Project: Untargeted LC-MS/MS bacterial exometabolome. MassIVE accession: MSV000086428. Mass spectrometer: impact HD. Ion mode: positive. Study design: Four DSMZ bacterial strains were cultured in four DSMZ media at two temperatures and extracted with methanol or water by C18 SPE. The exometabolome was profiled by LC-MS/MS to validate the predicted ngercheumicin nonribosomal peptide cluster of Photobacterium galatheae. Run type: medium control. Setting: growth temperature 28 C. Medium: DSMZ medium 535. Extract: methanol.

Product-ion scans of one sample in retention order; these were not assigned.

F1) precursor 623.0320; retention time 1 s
1. 289.9247|46
2. 331.9406|82
3. 351.9456|48
4. 353.9404|43
5. 393.9601|150
6. 413.9691|120
7. 415.9632|100
8. 455.9796|139
9. 457.9766|44
10. 475.9863|183
11. 477.9836|293
12. 478.9864|36
13. 540.0030|790
14. 541.0053|104
15. 558.0140|299
16. 623.0320|999

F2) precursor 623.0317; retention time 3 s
1. 289.9263|38
2. 331.9381|83
3. 351.9456|67
4. 353.9423|46
5. 393.9604|198
6. 413.9680|104
7. 415.9625|106
8. 455.9806|147
9. 457.9752|49
10. 475.9870|186
11. 477.9839|352
12. 478.9832|38
13. 540.0031|836
14. 541.0040|100
15. 558.0148|272
16. 559.0169|46
17. 623.0315|999

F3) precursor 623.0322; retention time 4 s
1. 289.9249|53
2. 331.9391|91
3. 351.9478|62
4. 353.9418|42
5. 393.9608|153
6. 413.9671|104
7. 415.9628|109
8. 455.9804|158
9. 457.9752|42
10. 475.9886|180
11. 477.9834|308
12. 478.9834|41
13. 540.0032|756
14. 541.0052|100
15. 558.0152|303
16. 559.0186|37
17. 623.0317|999

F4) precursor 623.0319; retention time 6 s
1. 289.9265|47
2. 331.9381|71
3. 351.9475|71
4. 353.9435|45
5. 393.9605|164
6. 413.9675|93
7. 415.9636|121
8. 455.9814|138
9. 457.9766|46
10. 475.9870|166
11. 477.9833|331
12. 540.0033|796
13. 541.0058|89
14. 558.0139|271
15. 623.0323|999

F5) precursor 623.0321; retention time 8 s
1. 289.9250|52
2. 331.9390|87
3. 351.9478|78
4. 353.9427|36
5. 393.9600|149
6. 413.9689|102
7. 415.9626|91
8. 455.9808|149
9. 457.9760|48
10. 475.9876|169
11. 477.9836|304
12. 478.9843|36
13. 540.0030|786
14. 541.0059|79
15. 558.0137|266
16. 623.0318|999

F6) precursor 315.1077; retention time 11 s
1. 98.9297|87
2. 102.9238|22
3. 104.9906|427
4. 116.9446|97
5. 134.9593|41
6. 149.0253|999
7. 150.0285|67
8. 152.9735|57
9. 176.9589|117
10. 194.9736|126
11. 212.9861|54
12. 215.0327|23
13. 274.9528|26
14. 292.9650|81

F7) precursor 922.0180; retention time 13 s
1. 175.0890|146
2. 186.9661|204
3. 191.0491|999
4. 200.0135|87
5. 207.0256|677
6. 219.0592|881
7. 220.0662|90
8. 222.9959|96
9. 235.0333|557
10. 268.9791|579
11. 273.0643|93
12. 284.9546|183
13. 331.0240|132
14. 355.0697|339
15. 359.1526|205
16. 371.0435|192
17. 387.1576|130
18. 432.9967|197
19. 441.1609|261
20. 515.0091|109
21. 555.2516|88
22. 922.0244|191

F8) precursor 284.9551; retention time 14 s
1. 83.9954|118
2. 104.9493|760
3. 110.0290|314
4. 116.0294|81
5. 120.9264|855
6. 122.8839|86
7. 136.0384|130
8. 136.9036|92
9. 138.0537|92
10. 139.0138|228
11. 163.0571|69
12. 175.0894|190
13. 181.0685|999
14. 182.0721|78
15. 202.9435|97
16. 208.0822|150
17. 209.0669|898
18. 209.1046|74
19. 210.0712|82
20. 226.0977|107
21. 251.0920|141
22. 268.1246|96

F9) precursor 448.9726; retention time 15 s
1. 70.0139|121
2. 84.0322|79
3. 104.0095|71
4. 104.9492|98
5. 120.9258|132
6. 129.0646|290
7. 130.0324|102
8. 130.0485|117
9. 147.0785|361
10. 175.0599|229
11. 186.9663|64
12. 191.0477|106
13. 200.0136|67
14. 202.9436|161
15. 219.0583|243
16. 226.1314|96
17. 235.0339|51
18. 244.1443|999
19. 245.1473|180
20. 315.1876|98
21. 446.2362|130
22. 447.2392|49

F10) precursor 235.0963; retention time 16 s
1. 70.0135|52
2. 80.9963|31
3. 82.0040|75
4. 83.0119|63
5. 92.9993|53
6. 110.0294|999
7. 111.0324|61
8. 120.9997|47
9. 137.0340|28
10. 138.0297|23
11. 149.0364|39
12. 154.0397|56
13. 162.0701|121
14. 166.0298|41
15. 207.0982|70
16. 217.0835|67
17. 235.0966|463

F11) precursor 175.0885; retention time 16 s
1. 70.0134|999
2. 70.9977|55
3. 71.0163|35
4. 72.0304|55
5. 84.0317|41
6. 98.0151|26
7. 116.0297|172
8. 130.0592|309
9. 131.0604|22
10. 158.0608|36
11. 175.0889|85

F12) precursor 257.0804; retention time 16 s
1. 70.0138|153
2. 84.0329|515
3. 86.0486|180
4. 98.0140|168
5. 98.9300|125
6. 110.0289|474
7. 116.9446|114
8. 125.0317|191
9. 127.0478|122
10. 129.0640|173
11. 130.0478|442
12. 147.0768|200
13. 155.0475|337
14. 156.0441|108
15. 167.0857|105
16. 168.0880|168
17. 176.0350|999
18. 181.0681|116
19. 195.0867|316
20. 196.0892|525
21. 199.0795|190
22. 257.0809|357

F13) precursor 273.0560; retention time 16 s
1. 70.0141|260
2. 84.0343|150
3. 91.0096|241
4. 104.9474|88
5. 110.0285|127
6. 112.0440|197
7. 116.0301|153
8. 125.0320|174
9. 129.0641|202
10. 130.0600|163
11. 136.0391|330
12. 153.0316|514
13. 158.0583|180
14. 175.0880|709
15. 176.0368|94
16. 176.0908|84
17. 187.0785|109
18. 191.0485|999
19. 192.0117|202
20. 193.9944|203
21. 195.0498|354
22. 212.0791|149

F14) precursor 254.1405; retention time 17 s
1. 70.0132|46
2. 84.0330|53
3. 92.9986|24
4. 98.0152|88
5. 110.0296|273
6. 111.0297|23
7. 122.0574|41
8. 125.0323|244
9. 154.0400|33
10. 156.0438|52
11. 164.0860|54
12. 165.0455|54
13. 166.1032|28
14. 167.0866|410
15. 168.0896|25
16. 189.0499|25
17. 190.0315|66
18. 194.1015|108
19. 195.0856|999
20. 196.0879|76
21. 220.0817|24
22. 254.1407|91

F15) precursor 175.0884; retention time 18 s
1. 67.9958|21
2. 69.0170|23
3. 70.0137|999
4. 70.9971|27
5. 71.0170|37
6. 72.0298|66
7. 83.0122|63
8. 83.9970|95
9. 84.0327|689
10. 85.0356|35
11. 92.9980|21
12. 98.0165|47
13. 110.0293|194
14. 112.0451|47
15. 116.0288|129
16. 129.0640|102
17. 130.0588|235
18. 146.0944|31
19. 152.1092|22
20. 158.0612|45
21. 175.0884|61

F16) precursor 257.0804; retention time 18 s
1. 70.0131|41
2. 83.0131|27
3. 83.9965|98
4. 84.0328|999
5. 85.0364|42
6. 86.0492|164
7. 92.9988|25
8. 98.9305|27
9. 102.0103|34
10. 110.0293|287
11. 125.0321|29
12. 129.0644|226
13. 130.0131|37
14. 130.0480|270
15. 147.0775|117
16. 153.0312|25
17. 155.0532|36
18. 156.0433|58
19. 195.0847|50
20. 196.0874|42
21. 212.0890|25
22. 257.0796|87

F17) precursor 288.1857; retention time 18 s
1. 70.0136|157
2. 84.0331|54
3. 86.0489|288
4. 110.0291|56
5. 112.0454|107
6. 115.0453|44
7. 116.0296|264
8. 129.0633|34
9. 130.0591|169
10. 133.0593|35
11. 156.0801|83
12. 157.0752|32
13. 158.0595|215
14. 175.0887|999
15. 176.0913|62
16. 185.0745|43
17. 212.1042|30
18. 228.1474|27
19. 229.1312|62
20. 253.1450|52
21. 271.1570|100
22. 288.1858|316

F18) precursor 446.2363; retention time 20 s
1. 70.0134|75
2. 84.0329|52
3. 104.0095|85
4. 129.0640|192
5. 130.0305|95
6. 130.0475|101
7. 141.0657|33
8. 147.0777|306
9. 148.0805|24
10. 169.0654|24
11. 175.0594|186
12. 203.0579|41
13. 209.1035|37
14. 226.1314|135
15. 227.1160|21
16. 235.0960|174
17. 236.0984|25
18. 244.1437|999
19. 245.1468|136
20. 315.1875|112
21. 317.1011|34
22. 446.2368|165

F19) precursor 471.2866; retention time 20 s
1. 70.0133|43
2. 84.0328|37
3. 129.0640|174
4. 130.0117|60
5. 147.0414|324
6. 183.1198|29
7. 227.0788|77
8. 235.0960|618
9. 236.0989|83
10. 244.1075|999
11. 245.1105|128
12. 343.1847|25
13. 471.2872|59

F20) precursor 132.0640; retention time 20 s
1. 69.0188|32
2. 70.0135|65
3. 74.9792|22
4. 80.9961|63
5. 82.0035|130
6. 83.0115|93
7. 84.0326|262
8. 86.0491|999
9. 87.0511|52
10. 92.9991|87
11. 95.0144|48
12. 110.0291|186
13. 111.9795|121
14. 112.9883|34
15. 122.0342|31

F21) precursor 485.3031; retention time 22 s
1. 70.0135|47
2. 84.0326|31
3. 86.0487|188
4. 129.0643|109
5. 130.0484|52
6. 131.0799|220
7. 147.0777|219
8. 181.0681|35
9. 195.0850|33
10. 208.0735|67
11. 209.0691|26
12. 214.1300|33
13. 225.0992|68
14. 226.1310|115
15. 242.1279|122
16. 244.1438|999
17. 245.1468|143
18. 254.1405|247
19. 354.2007|104
20. 355.1863|147
21. 356.1891|27
22. 485.3035|146

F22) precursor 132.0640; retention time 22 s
1. 69.0186|38
2. 70.0166|57
3. 80.9960|73
4. 82.0048|80
5. 83.0139|108
6. 84.0333|170
7. 86.0492|999
8. 87.0533|117
9. 92.9993|113
10. 95.0156|117
11. 110.0292|295
12. 111.9792|53
13. 112.9857|35
14. 122.0303|48

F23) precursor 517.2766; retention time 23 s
1. 70.0135|47
2. 84.0329|44
3. 127.0480|212
4. 129.0639|147
5. 130.0481|65
6. 141.0664|53
7. 147.0779|225
8. 169.0662|57
9. 173.0979|37
10. 175.0595|391
11. 176.0631|34
12. 203.0584|312
13. 204.0611|39
14. 226.1314|135
15. 244.1438|999
16. 245.1468|151
17. 274.1031|49
18. 275.1315|27
19. 315.1876|216
20. 316.1903|34
21. 446.2368|26
22. 517.2766|340

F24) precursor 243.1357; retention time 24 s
1. 70.0135|530
2. 83.0125|195
3. 83.9964|346
4. 84.0326|517
5. 86.0491|999
6. 101.0266|96
7. 110.0288|182
8. 116.0299|57
9. 125.0317|153
10. 129.0639|433
11. 130.0481|505
12. 131.0800|104
13. 147.0777|554
14. 152.0726|50
15. 166.0542|96
16. 180.0827|463
17. 181.0679|730
18. 182.0708|61
19. 208.0809|322
20. 209.0666|196
21. 226.0948|85
22. 226.1319|59

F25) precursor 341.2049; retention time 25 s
1. 70.0135|320
2. 84.0332|158
3. 86.0489|174
4. 98.0151|72
5. 110.0294|917
6. 129.0646|300
7. 130.0484|201
8. 136.0390|102
9. 147.0779|472
10. 156.0436|127
11. 157.1003|144
12. 166.0296|133
13. 181.0776|85
14. 185.0632|84
15. 195.0493|70
16. 209.0767|94
17. 223.1307|78
18. 226.1315|132
19. 227.0903|351
20. 244.1436|999
21. 245.1467|113
22. 341.2049|308

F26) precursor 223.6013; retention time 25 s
1. 70.0136|95
2. 82.0165|23
3. 84.0328|610
4. 85.0365|32
5. 101.0632|30
6. 104.0097|79
7. 110.0292|58
8. 111.0496|22
9. 116.0298|137
10. 125.0321|249
11. 127.0481|83
12. 129.0641|999
13. 130.0296|22
14. 130.0483|37
15. 130.0671|58
16. 139.0506|24
17. 147.0774|49
18. 153.0324|22
19. 154.0400|112
20. 181.1039|68
21. 209.1026|490
22. 210.1065|22

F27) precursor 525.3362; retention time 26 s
1. 70.0134|48
2. 86.0490|28
3. 112.0454|30
4. 126.0164|31
5. 129.0642|32
6. 147.0780|87
7. 157.0754|37
8. 157.1005|101
9. 185.0996|44
10. 195.0849|35
11. 203.0761|77
12. 226.1316|59
13. 244.1439|640
14. 245.1470|88
15. 275.1317|116
16. 276.1347|32
17. 292.1596|41
18. 341.2055|999
19. 342.2085|212
20. 522.2647|191
21. 523.2671|100
22. 525.3371|80

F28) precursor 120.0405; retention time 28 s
1. 76.9889|138
2. 80.9857|39
3. 91.0080|450
4. 92.0118|46
5. 93.0135|25
6. 93.0241|39
7. 95.0033|101
8. 102.0022|94
9. 103.0108|999
10. 104.0142|157
11. 105.0016|330
12. 106.0052|33
13. 118.0246|100
14. 120.0408|119

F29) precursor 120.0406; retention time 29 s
1. 76.9891|141
2. 77.9937|22
3. 80.9843|56
4. 91.0074|460
5. 92.0115|42
6. 93.0238|39
7. 95.0029|81
8. 102.0033|94
9. 103.0105|999
10. 104.0135|127
11. 105.0015|267
12. 106.0040|47
13. 117.0169|30
14. 118.0245|113
15. 120.0404|148

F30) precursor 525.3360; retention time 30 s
1. 70.0134|49
2. 86.0490|26
3. 126.0160|35
4. 129.0640|37
5. 130.0484|20
6. 147.0777|85
7. 157.1004|97
8. 185.0993|42
9. 195.0856|36
10. 203.0755|39
11. 226.1316|55
12. 244.1437|616
13. 245.1469|86
14. 275.1310|61
15. 323.1938|24
16. 341.2051|999
17. 342.2086|205
18. 343.2116|26
19. 522.2637|102
20. 523.2684|49
21. 525.3364|85
